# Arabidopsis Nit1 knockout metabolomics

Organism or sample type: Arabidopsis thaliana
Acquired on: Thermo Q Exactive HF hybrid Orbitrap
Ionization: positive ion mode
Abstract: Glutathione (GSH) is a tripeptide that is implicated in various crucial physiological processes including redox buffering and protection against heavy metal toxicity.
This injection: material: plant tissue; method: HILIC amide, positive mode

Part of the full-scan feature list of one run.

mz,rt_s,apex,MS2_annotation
90.091,328,1.5e7,
88.076,329,2.4e7,
88.076,329,1.2e8,
121.065,329,1.6e7,C8H9O+
182.064,330,1.4e7,C9H12NOS+
194.067,330,5.9e7,
356.120,330,5.8e7,
176.056,330,1.4e7,C7H14NS2+
428.156,331,1.9e7,
70.065,331,3.1e7,
113.023,331,1.4e7,C5H5O3+
362.145,332,5.4e7,C15H24NO9+
130.098,332,4.8e7,C5H12N3O+
88.076,333,2.1e9,
89.079,333,1.0e8,
130.098,334,1.2e8,C5H12N3O+
70.065,334,3.7e7,
517.203,335,1.4e7,
112.087,335,1.4e7,
88.079,335,1.3e7,
130.098,336,1.5e8,C5H12N3O+
112.087,336,1.6e7,
275.077,336,1.6e7,
277.166,336,8.9e7,C14H21N4O2+
113.023,336,2.0e7,
282.155,337,4.7e7,
104.107,337,1.2e7,C5H14NO [M]+
158.081,338,1.8e7,
112.051,340,3.5e8,
223.094,340,1.2e8,
113.054,340,1.5e7,
517.204,340,1.4e7,
457.207,342,2.6e7,C22H33O10+
162.041,343,3.1e8,C6H12NS2+
324.094,343,1.4e8,C12H22NO5S2+
342.104,343,1.3e8,
180.051,343,5.0e7,C6H14NOS2+
132.048,343,3.1e7,
536.130,343,2.3e7,
374.076,343,1.5e7,C12H24NO6S3+
137.027,345,2.4e7,
158.081,346,2.4e7,
88.076,346,1.4e7,
625.177,347,1.5e7,C28H33O16+
358.114,348,1.7e7,C15H20NO9+
631.277,348,1.2e7,
207.065,348,4.4e8,C11H11O4+
698.194,348,1.2e7,
341.087,349,1.5e7,C15H17O9+
225.076,349,6.5e7,
312.108,349,2.4e7,C14H18NO7+
112.051,349,1.2e7,
404.156,350,3.6e7,
517.203,350,2.2e7,
160.097,353,3.0e7,C7H14NO3+
165.095,353,1.4e7,C7H17O2S+
158.081,354,2.2e7,
215.093,354,1.4e7,
595.166,355,4.6e7,
192.142,357,4.6e8,
388.161,357,3.8e7,C17H26NO9+
398.185,357,1.6e7,
354.176,357,1.2e7,C14H28NO9+
160.076,358,8.5e7,C10H10NO+
237.070,358,7.2e7,
319.144,358,3.7e7,C20H19N2O2+
312.108,358,1.6e7,C14H18NO7+
399.123,358,1.4e8,C17H23N2O7S+
150.078,359,2.7e7,
289.134,360,1.8e7,C19H17N2O+
140.090,360,1.4e7,
207.059,360,1.2e8,
369.112,360,8.6e7,C16H21N2O6S+
466.095,360,1.4e7,Indolylmethyl glucosinolate; C16H20N2O9S2 [M+NH4]+
130.065,360,5.9e7,
310.078,362,2.7e7,
237.112,363,3.0e7,
140.090,363,2.6e8,
116.082,366,1.6e7,C4H10N3O+
173.140,367,2.7e8,Acetylagmatine; C7H16N4O [M+H]+
60.056,367,3.8e7,
60.056,368,6.0e7,
255.112,370,8.8e7,
76.076,370,4.6e7,
271.132,370,3.1e7,
254.117,370,1.2e7,
227.106,371,1.2e8,
196.053,373,3.1e7,
198.067,373,3.0e7,
196.078,373,1.4e7,
199.063,373,1.2e7,
196.072,373,2.6e7,
197.063,374,1.7e7,
391.121,374,2.7e9,
97.778,374,2.8e7,
97.780,374,2.0e7,
100.076,374,1.6e7,
586.177,375,1.4e8,
196.064,375,3.8e9,
213.090,375,7.2e7,
